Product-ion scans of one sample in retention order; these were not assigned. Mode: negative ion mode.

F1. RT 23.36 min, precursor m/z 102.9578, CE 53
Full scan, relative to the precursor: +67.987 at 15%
                  Mass    RelativeIntensity %
---------------------------------------------
               52.8336                   73.3
               61.9885                   96.1
               73.4688                   80.5
               84.1597                  100.0
               84.2355                   82.7
              100.6918                   87.9
              100.6985                   78.4

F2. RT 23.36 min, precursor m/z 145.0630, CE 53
                  Mass    RelativeIntensity %
---------------------------------------------
               50.8100                   47.9
               65.0913                   56.3
               69.2389                   60.0
               74.4434                   60.9
               75.3156                   50.9
               91.9908                  100.0
              119.4178                   66.1
              130.3361                   58.9

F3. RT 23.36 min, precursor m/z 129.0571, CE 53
                  Mass    RelativeIntensity %
---------------------------------------------
               58.5567                   31.6
               68.8341                   23.9
               84.9439                  100.0
               91.9923                   22.8
              122.0534                   27.2

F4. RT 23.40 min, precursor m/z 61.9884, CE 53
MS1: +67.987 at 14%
                  Mass    RelativeIntensity %
---------------------------------------------
               61.9883                  100.0

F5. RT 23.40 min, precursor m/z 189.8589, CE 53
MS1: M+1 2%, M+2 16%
                  Mass    RelativeIntensity %
---------------------------------------------
               61.9883                  100.0
              143.8666                   56.1
              161.8772                   38.1
              189.8594                    4.4

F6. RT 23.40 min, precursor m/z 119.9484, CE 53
                  Mass    RelativeIntensity %
---------------------------------------------
               61.9883                  100.0

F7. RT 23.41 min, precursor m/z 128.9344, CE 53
                  Mass    RelativeIntensity %
---------------------------------------------
               50.1731                   12.3
               52.0128                   12.8
               65.6830                   12.6
               65.6885                   15.0
               68.0812                   13.7
               80.1673                   14.6
               84.9437                  100.0
               91.1700                   15.0
              104.3483                   15.7

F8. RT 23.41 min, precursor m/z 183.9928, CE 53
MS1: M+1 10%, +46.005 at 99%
                  Mass    RelativeIntensity %
---------------------------------------------
               57.9757                   30.2
               68.9959                  100.0
               69.0328                    9.4
               69.9993                   55.6
               91.9903                   18.7
              105.9242                   10.6
              113.9906                   22.2
              119.0652                   10.0
              167.8965                   11.6

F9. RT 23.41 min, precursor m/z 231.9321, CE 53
                  Mass    RelativeIntensity %
---------------------------------------------
               53.9614                   11.3
               61.9883                  100.0
               91.9901                   16.7
               99.9267                   15.5
              106.8601                   12.8

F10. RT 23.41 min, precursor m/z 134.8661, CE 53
                  Mass    RelativeIntensity %
---------------------------------------------
               59.9698                    4.6
               65.0146                   33.3
               66.0101                   18.4
               89.0255                   21.4
               91.9883                    6.2
               91.9932                   10.0
               92.0263                  100.0
              134.8669                   39.4

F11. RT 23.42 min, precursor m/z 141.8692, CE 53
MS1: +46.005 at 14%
                  Mass    RelativeIntensity %
---------------------------------------------
               55.2837                   86.0
               56.5034                   84.2
               73.8261                  100.0

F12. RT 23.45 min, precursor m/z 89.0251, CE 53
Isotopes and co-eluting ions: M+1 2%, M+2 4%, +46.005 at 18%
                  Mass    RelativeIntensity %
---------------------------------------------
               52.0783                    1.6
               71.0142                    2.4
               71.8874                    1.9
               89.0250                  100.0

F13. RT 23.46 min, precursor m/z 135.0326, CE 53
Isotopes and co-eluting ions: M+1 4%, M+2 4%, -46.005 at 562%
                  Mass    RelativeIntensity %
---------------------------------------------
               65.0146                   33.9
               66.0101                   13.0
               89.0255                   22.1
               91.9883                    6.3
               91.9932                    8.9
               92.0262                  100.0
              110.1345                    5.4
              133.0168                    6.4
              135.0327                   66.9

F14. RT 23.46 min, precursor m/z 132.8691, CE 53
                  Mass    RelativeIntensity %
---------------------------------------------
               66.9773                   14.3
               68.9959                   67.9
               91.9923                   22.5
              132.8696                  100.0

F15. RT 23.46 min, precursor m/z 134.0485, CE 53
                  Mass    RelativeIntensity %
---------------------------------------------
               59.0094                   15.4
               80.9737                   22.2
               91.9896                   28.3
               92.0261                   24.4
               93.0612                   18.2
              107.0378                   47.5
              134.0490                  100.0

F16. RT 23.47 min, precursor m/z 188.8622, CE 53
                  Mass    RelativeIntensity %
---------------------------------------------
               61.9884                  100.0
               91.9893                   22.9
              124.8916                   26.6
              141.0515                   15.6
              142.8695                   30.0

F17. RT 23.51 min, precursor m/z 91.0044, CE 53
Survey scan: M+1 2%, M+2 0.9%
                  Mass    RelativeIntensity %
---------------------------------------------
               50.1941                   89.0
               52.8229                   94.6
               56.4732                   79.9
               58.8190                   83.3
               66.7982                  100.0

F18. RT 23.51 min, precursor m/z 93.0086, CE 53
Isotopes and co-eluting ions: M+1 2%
                  Mass    RelativeIntensity %
---------------------------------------------
               55.6499                   81.7
               57.7571                   96.6
               60.0770                   84.1
               75.5677                  100.0

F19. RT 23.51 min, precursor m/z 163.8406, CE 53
                  Mass    RelativeIntensity %
---------------------------------------------
               51.8973                   73.0
               58.0271                   75.4
              103.0333                   96.5
              114.0553                  100.0
              139.0512                   99.6
              152.0321                   89.8

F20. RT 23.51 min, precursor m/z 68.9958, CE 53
                  Mass    RelativeIntensity %
---------------------------------------------
               66.7240                  100.0

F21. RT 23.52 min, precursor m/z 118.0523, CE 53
                  Mass    RelativeIntensity %
---------------------------------------------
               64.9968                   43.9
               74.0249                   93.8
               86.9001                   46.6
               91.0184                   41.5
               91.9925                  100.0

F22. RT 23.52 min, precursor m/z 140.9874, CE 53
                  Mass    RelativeIntensity %
---------------------------------------------
               50.2744                   54.0
               51.9301                   63.1
               57.1242                   53.9
               59.6204                   52.0
               63.2451                   63.0
               70.1622                   71.1
               72.3503                   63.6
               91.9910                  100.0

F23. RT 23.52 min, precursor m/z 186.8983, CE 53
                  Mass    RelativeIntensity %
---------------------------------------------
               52.6295                    7.3
               57.2487                    8.7
               59.8672                    7.2
               61.9883                  100.0
               69.4762                    9.3
               72.4177                    7.8
              122.8955                   44.1
              126.0482                    9.1
              156.2816                   10.0

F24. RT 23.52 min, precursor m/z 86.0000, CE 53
                  Mass    RelativeIntensity %
---------------------------------------------
               50.6098                   23.9
               55.7247                   25.8
               60.7593                   26.6
               86.0004                  100.0

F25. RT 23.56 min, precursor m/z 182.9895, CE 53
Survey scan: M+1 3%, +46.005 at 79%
                  Mass    RelativeIntensity %
---------------------------------------------
               68.9959                  100.0
              112.9871                   26.0

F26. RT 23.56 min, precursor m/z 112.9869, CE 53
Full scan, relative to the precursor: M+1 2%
                  Mass    RelativeIntensity %
---------------------------------------------
               68.9958                  100.0

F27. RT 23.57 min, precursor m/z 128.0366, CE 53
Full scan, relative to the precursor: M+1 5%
                  Mass    RelativeIntensity %
---------------------------------------------
               65.0015                    7.5
               83.8718                    9.2
               91.9929                   17.2
              128.0367                  100.0

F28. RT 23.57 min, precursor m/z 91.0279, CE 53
                  Mass    RelativeIntensity %
---------------------------------------------
               56.3378                   88.9
               58.0204                   81.6
               61.2269                   86.0
               82.2670                  100.0

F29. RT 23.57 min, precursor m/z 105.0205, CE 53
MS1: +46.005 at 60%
                  Mass    RelativeIntensity %
---------------------------------------------
               55.4604                    8.4
               57.7547                    8.8
               59.0138                  100.0
               70.6596                    9.3
               78.7105                    9.4
               80.1219                    9.5
               81.6046                   10.1
               84.8651                    9.0

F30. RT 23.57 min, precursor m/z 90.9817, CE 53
                  Mass    RelativeIntensity %
---------------------------------------------
               52.4269                   85.3
               74.9552                  100.0

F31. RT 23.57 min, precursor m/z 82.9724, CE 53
                  Mass    RelativeIntensity %
---------------------------------------------
               52.5348                  100.0

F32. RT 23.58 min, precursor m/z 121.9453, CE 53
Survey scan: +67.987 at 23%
                  Mass    RelativeIntensity %
---------------------------------------------
               57.0784                   12.2
               61.9884                  100.0
               88.0729                   17.5
               89.8743                   12.6
               91.0349                   14.3
               91.9911                   32.1
               94.0305                   19.5

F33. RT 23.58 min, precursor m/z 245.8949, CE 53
                  Mass    RelativeIntensity %
---------------------------------------------
               61.9883                  100.0
               91.9926                    4.1

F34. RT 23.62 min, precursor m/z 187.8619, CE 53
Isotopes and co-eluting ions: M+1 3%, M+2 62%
                  Mass    RelativeIntensity %
---------------------------------------------
               61.9884                  100.0
              141.8695                   65.4
              159.8801                   45.3
              187.8628                    5.3

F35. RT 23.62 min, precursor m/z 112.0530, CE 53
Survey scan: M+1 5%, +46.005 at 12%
                  Mass    RelativeIntensity %
---------------------------------------------
               68.2864                    5.1
               75.4305                    5.8
               91.9883                    7.6
               91.9934                   10.2
              112.0531                  100.0

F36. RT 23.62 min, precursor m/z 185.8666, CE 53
                  Mass    RelativeIntensity %
---------------------------------------------
               51.9310                   11.3
               57.9757                   16.2
               61.9883                  100.0
               91.9927                   25.0
              138.0147                   12.1
              139.8740                   63.3
              157.8847                   46.7

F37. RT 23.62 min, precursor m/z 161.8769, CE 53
                  Mass    RelativeIntensity %
---------------------------------------------
               55.5310                   21.0
               60.3811                   20.9
               68.6849                   23.7
               74.1413                   25.6
               91.9905                   25.6
              143.8667                  100.0
              161.8772                   49.8

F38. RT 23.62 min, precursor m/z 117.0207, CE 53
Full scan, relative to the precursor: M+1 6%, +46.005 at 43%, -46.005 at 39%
                  Mass    RelativeIntensity %
---------------------------------------------
               51.2567                   13.7
               73.0297                  100.0
               75.0558                   16.9
               80.1964                   15.7
               86.7248                   16.8

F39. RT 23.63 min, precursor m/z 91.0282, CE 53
                  Mass    RelativeIntensity %
---------------------------------------------
               53.1594                   81.2
               68.4054                  100.0

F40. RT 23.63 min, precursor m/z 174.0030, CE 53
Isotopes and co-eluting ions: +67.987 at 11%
                  Mass    RelativeIntensity %
---------------------------------------------
               61.9883                  100.0
               83.8903                    8.9

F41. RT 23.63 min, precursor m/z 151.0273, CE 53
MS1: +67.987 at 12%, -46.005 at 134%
                  Mass    RelativeIntensity %
---------------------------------------------
               56.9611                   41.2
               79.0962                   44.5
               91.9889                   69.8
               91.9938                   63.1
              108.0213                  100.0
              151.0277                   92.4

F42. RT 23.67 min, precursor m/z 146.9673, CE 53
                  Mass    RelativeIntensity %
---------------------------------------------
               61.9884                  100.0

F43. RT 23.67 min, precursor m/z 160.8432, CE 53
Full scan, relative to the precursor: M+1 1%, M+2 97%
                  Mass    RelativeIntensity %
---------------------------------------------
               52.9435                    3.3
               54.9916                    3.1
               91.9926                    7.6
              160.8435                  100.0

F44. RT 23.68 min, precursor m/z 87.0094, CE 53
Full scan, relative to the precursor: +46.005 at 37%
                  Mass    RelativeIntensity %
---------------------------------------------
               53.8989                  100.0
               53.9550                   86.5
               57.4666                   88.0
               58.2792                   93.5
               59.3704                   84.3
               64.9300                   81.5
               80.7719                   92.8

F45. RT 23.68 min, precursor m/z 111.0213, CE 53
                  Mass    RelativeIntensity %
---------------------------------------------
               73.0266                   58.5
               78.9596                  100.0
               91.9925                   85.3
              111.0215                   95.6

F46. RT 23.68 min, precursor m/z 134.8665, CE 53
                  Mass    RelativeIntensity %
---------------------------------------------
               54.9978                    5.6
               65.0145                   39.0
               66.0100                   12.5
               89.0254                   21.6
               92.0261                  100.0
              133.0178                    6.7
              134.8667                   55.6

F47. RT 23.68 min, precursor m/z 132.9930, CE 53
                  Mass    RelativeIntensity %
---------------------------------------------
               54.0737                   14.2
               68.9959                  100.0
               75.0052                   18.2
               91.9905                   27.7
               99.1166                   16.9
              115.0053                   22.3

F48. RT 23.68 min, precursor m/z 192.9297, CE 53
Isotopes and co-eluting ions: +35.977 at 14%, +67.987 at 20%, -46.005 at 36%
                  Mass    RelativeIntensity %
---------------------------------------------
               53.0283                   54.3
               74.1052                   55.9
               89.9266                   83.1
               90.9341                   58.6
               91.9902                  100.0

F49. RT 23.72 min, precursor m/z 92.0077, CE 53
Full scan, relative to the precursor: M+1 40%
                  Mass    RelativeIntensity %
---------------------------------------------
               52.7734                   87.3
               53.8317                   70.8
               54.3369                   70.0
               66.1263                  100.0

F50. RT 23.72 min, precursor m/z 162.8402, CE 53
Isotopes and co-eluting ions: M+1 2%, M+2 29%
                  Mass    RelativeIntensity %
---------------------------------------------
               60.3709                    3.5
               61.9885                   12.4
               64.9280                    3.1
               69.3390                    2.9
              162.8407                  100.0

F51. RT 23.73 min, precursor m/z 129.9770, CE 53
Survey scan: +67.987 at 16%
                  Mass    RelativeIntensity %
---------------------------------------------
               61.9883                  100.0
               91.9905                    4.2
              110.0673                    4.1
              116.7868                    4.0

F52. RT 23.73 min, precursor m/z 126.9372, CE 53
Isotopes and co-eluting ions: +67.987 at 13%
                  Mass    RelativeIntensity %
---------------------------------------------
               71.9196                    9.8
               82.9466                  100.0
              115.5453                   12.4

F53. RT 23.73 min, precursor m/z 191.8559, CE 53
                  Mass    RelativeIntensity %
---------------------------------------------
               61.9883                  100.0
               66.3710                    5.7
              101.4861                    6.6
              127.8152                    7.4
              145.8635                   54.2
              163.8745                   33.9
              164.3776                    7.0

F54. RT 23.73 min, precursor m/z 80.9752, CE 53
                  Mass    RelativeIntensity %
---------------------------------------------
               53.8287                   79.5
               55.3155                  100.0
               58.7407                   78.0
               62.1215                   81.4

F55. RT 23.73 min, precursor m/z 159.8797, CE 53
                  Mass    RelativeIntensity %
---------------------------------------------
               61.9883                  100.0
              129.0515                   15.6
              141.8696                   83.4
              153.0547                   15.8
              159.8803                   62.1

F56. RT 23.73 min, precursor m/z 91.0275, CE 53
                  Mass    RelativeIntensity %
---------------------------------------------
               59.7394                   89.8
               84.3436                  100.0

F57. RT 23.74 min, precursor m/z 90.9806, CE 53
                  Mass    RelativeIntensity %
---------------------------------------------
               50.6655                   82.8
               53.3970                   88.0
               75.4771                  100.0

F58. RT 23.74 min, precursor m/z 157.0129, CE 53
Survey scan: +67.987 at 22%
                  Mass    RelativeIntensity %
---------------------------------------------
               78.9083                   36.4
               89.0254                  100.0
               91.9916                   53.2
              126.9671                   44.3
              133.8628                   39.0
              141.1604                   41.7

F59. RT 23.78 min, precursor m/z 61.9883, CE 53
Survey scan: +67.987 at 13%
                  Mass    RelativeIntensity %
---------------------------------------------
               61.9884                  100.0

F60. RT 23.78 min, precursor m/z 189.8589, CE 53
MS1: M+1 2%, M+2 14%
                  Mass    RelativeIntensity %
---------------------------------------------
               61.9884                  100.0
              143.8664                   60.5
              161.8770                   35.1
              189.8594                    6.6

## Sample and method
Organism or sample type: Mus musculus
Instrument: Thermo Q Exactive Orbitrap
Time: 4 h after injection
Material: duodenum intestinal content
Dose: 3 µg per mouse
Treatment: intracerebroventricular leptin
Run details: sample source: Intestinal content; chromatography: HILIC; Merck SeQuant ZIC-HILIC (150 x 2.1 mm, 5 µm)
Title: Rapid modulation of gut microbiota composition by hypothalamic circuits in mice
